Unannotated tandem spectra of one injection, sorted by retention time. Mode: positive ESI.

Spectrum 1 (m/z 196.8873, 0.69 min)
idx	peak_mz	Height %
1	110.0013	32
2	117.0645	46
3	122.0588	40
4	138.9463	89
5	149.0587	37
6	156.9615	100
7	174.9706	43
8	175.0113	9
9	175.9710	23

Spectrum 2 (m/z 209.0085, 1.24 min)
idx	peak_mz	Height %
1	138.9658	100
2	156.9708	48
3	157.1005	53

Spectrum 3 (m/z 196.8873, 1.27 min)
idx	peak_mz	Height %
1	101.9485	41
2	131.0012	49
3	138.9501	54
4	148.9589	37
5	156.9646	100
6	174.9725	61

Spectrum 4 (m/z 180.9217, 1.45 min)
idx	peak_mz	Height %
1	97.9669	38
2	101.0021	100
3	122.9948	58
4	133.0157	38
5	168.2141	5

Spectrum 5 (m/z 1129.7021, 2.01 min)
idx	peak_mz	Height %
1	140.0665	22
2	191.0306	49
3	205.0666	21
4	209.0772	100
5	210.0818	36
6	490.8495	4
7	832.6304	14
8	843.9479	19
9	882.6171	30
10	894.3337	35
11	944.0142	39
12	944.0632	32

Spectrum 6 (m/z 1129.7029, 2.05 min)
idx	peak_mz	Height %
1	209.0806	100
2	209.8599	28
3	210.0791	19
4	353.0547	15
5	464.8952	13
6	472.7773	12
7	510.8123	17
8	514.8733	16
9	563.7531	13
10	680.6693	25
11	680.8406	6
12	934.1953	16
13	943.9905	34

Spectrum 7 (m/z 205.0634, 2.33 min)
idx	peak_mz	Height %
1	113.5763	34
2	140.9512	100
3	160.0576	31
4	167.9199	27

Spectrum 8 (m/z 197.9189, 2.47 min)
idx	peak_mz	Height %
1	114.9592	27
2	116.9287	28
3	131.9711	39
4	137.9687	56
5	138.9500	24
6	156.9637	100
7	158.9692	34

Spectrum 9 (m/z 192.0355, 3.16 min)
idx	peak_mz	Height %
1	106.0641	80
2	107.0719	33
3	107.8471	30
4	109.0845	28
5	131.0697	28
6	134.0600	100
7	135.0665	34
8	140.9536	44
9	141.9881	34
10	149.0838	38
11	150.0904	48
12	164.0684	37
13	174.0957	80
14	181.0737	37

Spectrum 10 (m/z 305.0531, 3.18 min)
idx	peak_mz	Height %
1	130.9990	83
2	134.9395	83
3	169.9119	78
4	176.9095	100
5	177.1001	52
6	212.9129	54
7	237.8898	72
8	247.1538	78
9	273.2929	11
10	283.8930	41

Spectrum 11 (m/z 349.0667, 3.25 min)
idx	peak_mz	Height %
1	134.9765	66
2	170.0469	58
3	178.9271	64
4	210.9340	86
5	223.1452	66
6	228.9925	42
7	229.1702	46
8	278.9682	52
9	283.0720	74
10	287.0203	74
11	327.7333	100
12	347.1933	60

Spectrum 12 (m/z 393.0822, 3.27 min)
idx	peak_mz	Height %
1	98.9723	78
2	153.0236	76
3	175.0823	66
4	182.1307	29
5	202.8102	19
6	243.1215	64
7	248.2220	12
8	249.8930	66
9	259.8795	47
10	261.8661	90
11	287.2598	81
12	300.8838	100
13	312.9862	57
14	391.1787	66

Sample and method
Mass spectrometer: maXis
Study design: Spectral library of NIH Natural Product Library compounds, each acquired as a single pure compound at 10 µM in methanol by LC-MS/MS. There is no biological comparison; the runs serve as reference spectra.
Preparation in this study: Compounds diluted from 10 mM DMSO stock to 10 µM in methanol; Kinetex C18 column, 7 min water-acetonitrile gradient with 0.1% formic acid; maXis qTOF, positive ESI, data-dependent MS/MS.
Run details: material: natural product library compound MLS001158244; method: Bruker maXis qTOF, positive ESI, C18 reversed phase LC-MS/MS; run type: standard
Title: NIH Natural Products Library
Accession: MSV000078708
